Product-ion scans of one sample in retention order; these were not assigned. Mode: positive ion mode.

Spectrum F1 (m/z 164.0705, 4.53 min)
over 50%: m/z 118.0654 / 146.0604 / 164.0715
15 to 50%: m/z 110.0599
4 to 15%: m/z 65.0388 / 91.0544 / 92.0499 / 117.0570 / 120.0806

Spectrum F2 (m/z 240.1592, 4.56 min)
over 50%: m/z 110.0599 / 240.1582
15 to 50%: m/z 96.0445 / 222.1490
4 to 15%: m/z 55.0545 / 67.0547 / 79.0540 / 81.0336 / 81.0697 / 82.0645 / 84.0444 / 91.0543 / 95.0856 / 97.0521 / 105.0693 / 107.0856 / 124.0762 / 130.0502 / 138.0540 / 149.0713 / 194.1545 / 195.0772

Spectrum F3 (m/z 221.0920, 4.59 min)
over 50%: m/z 146.0602
15 to 50%: m/z 110.0598 / 118.0653
4 to 15%: m/z 65.0387 / 92.0497 / 221.0911

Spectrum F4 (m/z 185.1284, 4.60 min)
over 50%: m/z 98.0601 / 126.0916
15 to 50%: m/z 125.1076 / 185.1291
4 to 15%: m/z 69.0335 / 70.0650 / 100.0754 / 143.1187

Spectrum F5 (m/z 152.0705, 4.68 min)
over 50%: m/z 110.0598 / 152.0712
15 to 50%: m/z 65.0388 / 138.0553
4 to 15%: m/z 59.0494 / 92.0497 / 106.0650 / 108.0805

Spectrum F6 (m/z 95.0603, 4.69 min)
over 50%: m/z 53.9978 / 54.0343
15 to 50%: m/z 95.0601

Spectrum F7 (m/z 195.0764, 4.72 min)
over 50%: m/z 110.0597
15 to 50%: m/z 65.0388 / 138.0555 / 149.0711 / 195.0765
4 to 15%: m/z 92.0497 / 138.0663

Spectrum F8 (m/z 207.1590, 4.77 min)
over 50%: m/z 89.0597
15 to 50%: m/z 55.0543 / 57.0701 / 104.0490 / 125.0958 / 133.0859
4 to 15%: m/z 73.0650 / 83.0600 / 101.0964 / 111.0442 / 124.0867 / 129.0543 / 151.0977 / 165.1131

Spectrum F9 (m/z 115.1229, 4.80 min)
over 50%: m/z 72.0811
15 to 50%: m/z 55.0544 / 74.0964
4 to 15%: m/z 57.0575 / 98.0963 / 115.1234

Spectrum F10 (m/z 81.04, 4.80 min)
over 50%: m/z 54.0343
15 to 50%: m/z 53.9978

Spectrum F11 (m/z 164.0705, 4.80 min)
over 50%: m/z 164.0715
15 to 50%: m/z 110.0599 / 118.0654 / 146.0603
4 to 15%: m/z 65.0388 / 91.0544 / 100.0244 / 100.0756 / 118.0352 / 137.0594 / 149.0472
up to 4%: m/z 79.0538 / 92.0489 / 117.0570 / 119.0486 / 120.0802 / 147.0447

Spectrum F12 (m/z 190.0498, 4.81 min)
over 50%: m/z 162.0549
15 to 50%: m/z 89.0388 / 110.0596 / 116.0495 / 190.0508
4 to 15%: m/z 134.0611

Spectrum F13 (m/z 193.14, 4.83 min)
over 50%: m/z 59.0495
15 to 50%: m/z 152.0714
4 to 15%: m/z 80.0491 / 117.0907

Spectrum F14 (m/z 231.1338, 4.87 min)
over 50%: m/z 84.0809 / 126.0916
4 to 15%: m/z 110.0597 / 162.0551 / 189.1228 / 190.0512 / 213.1221

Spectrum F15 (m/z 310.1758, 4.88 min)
over 50%: m/z 84.0445 / 130.0502
15 to 50%: m/z 91.0544
4 to 15%: m/z 56.0498 / 83.0601 / 85.0287 / 129.0655 / 136.0755 / 147.0769 / 247.1082 / 248.0909 / 265.1160

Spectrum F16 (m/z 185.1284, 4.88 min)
over 50%: m/z 98.0602 / 126.0916
15 to 50%: m/z 125.1076 / 185.1291
4 to 15%: m/z 69.0335 / 70.0650 / 100.0753 / 143.1186

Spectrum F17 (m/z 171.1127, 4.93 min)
over 50%: m/z 125.1078 / 171.1136
15 to 50%: m/z 84.0446 / 130.0503
4 to 15%: m/z 55.0544 / 56.0498 / 57.0575 / 72.0446 / 84.0805 / 89.0708 / 108.0808 / 126.0917 / 130.0871 / 154.0868

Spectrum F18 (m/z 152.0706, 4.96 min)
over 50%: m/z 152.0713
15 to 50%: m/z 106.0652 / 107.0732 / 110.0599
4 to 15%: m/z 65.0390 / 92.0499 / 93.0574 / 134.0596 / 138.0555
up to 4%: m/z 96.0443

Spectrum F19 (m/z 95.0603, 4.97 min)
over 50%: m/z 53.9978 / 54.0343
15 to 50%: m/z 95.0601

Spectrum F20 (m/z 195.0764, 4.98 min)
over 50%: m/z 110.0598
15 to 50%: m/z 65.0388 / 138.0556 / 149.0712 / 195.0740
4 to 15%: m/z 92.0497

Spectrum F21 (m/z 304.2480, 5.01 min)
over 50%: m/z 69.0701 / 111.1166
4 to 15%: m/z 53.0023 / 55.0545 / 85.0286 / 199.1689

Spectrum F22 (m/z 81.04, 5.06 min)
over 50%: m/z 54.0343
15 to 50%: m/z 53.9978

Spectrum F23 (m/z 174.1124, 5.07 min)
over 50%: m/z 100.0754
15 to 50%: m/z 86.0966 / 156.1017
4 to 15%: m/z 56.0498 / 64.9274 / 100.0394 / 109.9492 / 128.1071 / 146.0603

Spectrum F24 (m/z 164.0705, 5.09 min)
over 50%: m/z 164.0715
15 to 50%: m/z 100.0755 / 118.0654 / 146.0604
4 to 15%: m/z 58.0652 / 65.0389 / 91.0544 / 100.0243 / 110.0598 / 118.0350 / 137.0594 / 149.0472
up to 4%: m/z 92.0497 / 117.0570 / 119.0485 / 120.0802 / 147.0447

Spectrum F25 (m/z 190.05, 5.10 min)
over 50%: m/z 162.0550
15 to 50%: m/z 89.0382 / 110.0600 / 116.0497 / 190.0513
4 to 15%: m/z 81.0336 / 98.0601

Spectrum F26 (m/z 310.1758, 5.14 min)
over 50%: m/z 84.0445 / 130.0502
15 to 50%: m/z 91.0544
4 to 15%: m/z 56.0499 / 83.0600 / 85.0287 / 129.0655 / 136.0755 / 147.0769 / 247.1080 / 248.0901 / 265.1160

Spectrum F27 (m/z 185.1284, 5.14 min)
over 50%: m/z 98.0601 / 126.0915
15 to 50%: m/z 70.0650 / 125.1076 / 185.1288
4 to 15%: m/z 69.0336 / 100.0754 / 143.1186

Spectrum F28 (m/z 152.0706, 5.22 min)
over 50%: m/z 107.0731 / 152.0713
15 to 50%: m/z 106.0652
4 to 15%: m/z 93.0574 / 110.0599 / 134.0597
up to 4%: m/z 65.0387 / 92.0498 / 96.0446 / 108.0807 / 138.0558

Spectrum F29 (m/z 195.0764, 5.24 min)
over 50%: m/z 110.0597
15 to 50%: m/z 65.0388 / 138.0556 / 138.0664 / 149.0710
4 to 15%: m/z 70.0651 / 83.0600 / 89.0593 / 92.0496 / 98.0601 / 195.0741

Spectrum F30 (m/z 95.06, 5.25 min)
over 50%: m/z 53.9978 / 54.0343
15 to 50%: m/z 95.0600

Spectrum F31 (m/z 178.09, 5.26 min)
over 50%: m/z 114.0913
4 to 15%: m/z 58.0651

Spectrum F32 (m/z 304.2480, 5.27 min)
over 50%: m/z 69.0701 / 111.1165
15 to 50%: m/z 85.0286
4 to 15%: m/z 53.0025 / 55.0544 / 199.1689

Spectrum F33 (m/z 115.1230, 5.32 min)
over 50%: m/z 72.0805
15 to 50%: m/z 55.0544 / 74.0964
4 to 15%: m/z 57.0575 / 98.0959 / 115.1235

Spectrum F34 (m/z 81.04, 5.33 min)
over 50%: m/z 54.0343
15 to 50%: m/z 53.9978

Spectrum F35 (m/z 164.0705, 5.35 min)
over 50%: m/z 164.0696
15 to 50%: m/z 100.0756 / 118.0654 / 146.0605 / 149.0472
4 to 15%: m/z 58.0653 / 91.0544 / 100.0242 / 110.0599 / 118.0349 / 137.0596
up to 4%: m/z 92.0263 / 109.0645 / 119.0486 / 147.0431

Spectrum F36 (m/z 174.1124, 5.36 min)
over 50%: m/z 100.0756
4 to 15%: m/z 56.0498 / 64.9274 / 86.0961 / 109.9482 / 128.1071 / 156.1020

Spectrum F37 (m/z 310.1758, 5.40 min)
over 50%: m/z 84.0446 / 130.0502
15 to 50%: m/z 91.0544
4 to 15%: m/z 56.0499 / 83.0602 / 129.0655 / 136.0756 / 147.0768 / 247.1071 / 248.0909 / 265.1161

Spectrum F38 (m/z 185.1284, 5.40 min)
over 50%: m/z 98.0602 / 126.0916
15 to 50%: m/z 125.1076 / 185.1289
4 to 15%: m/z 69.0336 / 70.0651 / 100.0758 / 143.1187

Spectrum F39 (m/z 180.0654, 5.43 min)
over 50%: m/z 105.0335
15 to 50%: m/z 53.0391
4 to 15%: m/z 95.0487 / 121.9667 / 130.0499

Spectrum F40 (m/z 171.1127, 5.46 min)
over 50%: m/z 125.1077 / 171.1135
15 to 50%: m/z 84.0446 / 130.0502
4 to 15%: m/z 55.0543 / 56.0498 / 57.0576 / 72.0446 / 84.0805 / 89.0707 / 108.0806 / 130.0867 / 154.0867

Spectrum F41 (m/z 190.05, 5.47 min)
over 50%: m/z 162.0548 / 190.0504
15 to 50%: m/z 89.0387 / 110.0598 / 116.0495
4 to 15%: m/z 81.0336 / 87.0187 / 98.0602 / 134.0611

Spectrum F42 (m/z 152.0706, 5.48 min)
over 50%: m/z 107.0731 / 152.0712
15 to 50%: m/z 106.0652
4 to 15%: m/z 93.0575 / 134.0594
up to 4%: m/z 92.0497 / 96.0443 / 108.0805 / 110.0598

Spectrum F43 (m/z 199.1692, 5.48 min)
over 50%: m/z 69.0700 / 111.1163
15 to 50%: m/z 55.0547
4 to 15%: m/z 53.0027 / 83.0851 / 112.0758

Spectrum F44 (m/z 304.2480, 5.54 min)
over 50%: m/z 69.0701 / 111.1165
15 to 50%: m/z 85.0287
4 to 15%: m/z 53.0025 / 55.0544 / 83.0851 / 199.1689

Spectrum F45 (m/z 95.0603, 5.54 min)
over 50%: m/z 53.9978 / 54.0343
15 to 50%: m/z 95.0601
4 to 15%: m/z 68.0497

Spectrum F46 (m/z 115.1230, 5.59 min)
over 50%: m/z 72.0806
15 to 50%: m/z 55.0544 / 74.0965
4 to 15%: m/z 57.0576 / 98.0963 / 115.1233

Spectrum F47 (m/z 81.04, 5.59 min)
over 50%: m/z 54.0343
15 to 50%: m/z 53.9978

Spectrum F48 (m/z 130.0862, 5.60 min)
over 50%: m/z 84.0811 / 112.0758 / 130.0867
15 to 50%: m/z 84.0445 / 85.0286
4 to 15%: m/z 56.0498 / 57.0337 / 57.0701 / 58.0655 / 70.0655 / 73.0283 / 91.1212

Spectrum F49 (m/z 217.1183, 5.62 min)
over 50%: m/z 84.0445 / 112.0758
15 to 50%: m/z 70.0650 / 129.1016 / 130.0502 / 157.0962 / 158.0808 / 171.1133 / 175.1079
4 to 15%: m/z 56.0498 / 96.0444 / 111.0921

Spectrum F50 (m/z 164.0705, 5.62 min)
over 50%: m/z 100.0757 / 164.0696
15 to 50%: m/z 149.0473
4 to 15%: m/z 58.0653 / 91.0545 / 100.0245 / 118.0350 / 118.0654 / 137.0596 / 146.0604 / 147.0448
up to 4%: m/z 119.0486

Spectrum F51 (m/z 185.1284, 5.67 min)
over 50%: m/z 98.0601 / 126.0916
15 to 50%: m/z 125.1076 / 185.1290
4 to 15%: m/z 69.0335 / 70.0650 / 100.0755 / 143.1183

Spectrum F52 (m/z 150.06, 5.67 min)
over 50%: m/z 86.0597
4 to 15%: m/z 90.0370 / 104.0490

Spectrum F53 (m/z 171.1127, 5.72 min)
over 50%: m/z 125.1077 / 171.1135
15 to 50%: m/z 84.0445
4 to 15%: m/z 55.0544 / 57.0575 / 72.0446 / 84.0812 / 100.1125 / 108.0808 / 126.0916 / 130.0505 / 130.0868

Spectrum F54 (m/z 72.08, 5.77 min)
over 50%: m/z 72.0811
15 to 50%: m/z 55.0545
4 to 15%: m/z 57.0574
up to 4%: m/z 54.7380 / 55.4058

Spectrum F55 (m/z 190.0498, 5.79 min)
over 50%: m/z 162.0550 / 190.0486
15 to 50%: m/z 89.0389 / 116.0499
4 to 15%: m/z 81.0336 / 110.0598 / 149.0230

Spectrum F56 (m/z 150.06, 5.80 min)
over 50%: m/z 86.0597
4 to 15%: m/z 90.0370 / 104.0490

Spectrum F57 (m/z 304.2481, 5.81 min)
over 50%: m/z 69.0701 / 111.1165
4 to 15%: m/z 53.0025 / 55.0545 / 85.0287 / 199.1688

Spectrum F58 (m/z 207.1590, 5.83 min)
over 50%: m/z 89.0597
15 to 50%: m/z 55.0545 / 57.0702 / 124.0867 / 165.1131
4 to 15%: m/z 83.0600 / 101.0964 / 107.0699 / 133.0859 / 151.0959

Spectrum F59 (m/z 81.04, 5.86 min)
over 50%: m/z 54.0343
15 to 50%: m/z 53.9978

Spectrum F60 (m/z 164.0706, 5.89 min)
over 50%: m/z 100.0756 / 164.0695
4 to 15%: m/z 58.0652 / 91.0545 / 100.0242 / 118.0349 / 137.0599 / 149.0477
up to 4%: m/z 109.0645 / 118.0653 / 147.0447

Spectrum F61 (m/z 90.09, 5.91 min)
over 50%: m/z 72.0806 / 90.0913
4 to 15%: m/z 70.0649

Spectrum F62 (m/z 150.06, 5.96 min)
over 50%: m/z 86.0596
4 to 15%: m/z 90.0369 / 104.0498

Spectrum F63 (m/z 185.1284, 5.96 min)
over 50%: m/z 126.0916
15 to 50%: m/z 70.0650 / 98.0601 / 125.1077 / 185.1289
4 to 15%: m/z 69.0335 / 143.1187

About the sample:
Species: Homo sapiens
Instrument: Q Exactive
Preparation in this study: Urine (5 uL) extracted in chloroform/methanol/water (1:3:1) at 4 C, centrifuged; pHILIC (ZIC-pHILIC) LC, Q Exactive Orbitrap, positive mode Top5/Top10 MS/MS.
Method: pHILIC, Q Exactive, positive mode MS/MS
Smoking: ExSmoker
Material: urine
Clinical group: resistant hypertension patients
Extract: chloroform/methanol/water (1:3:1)
Data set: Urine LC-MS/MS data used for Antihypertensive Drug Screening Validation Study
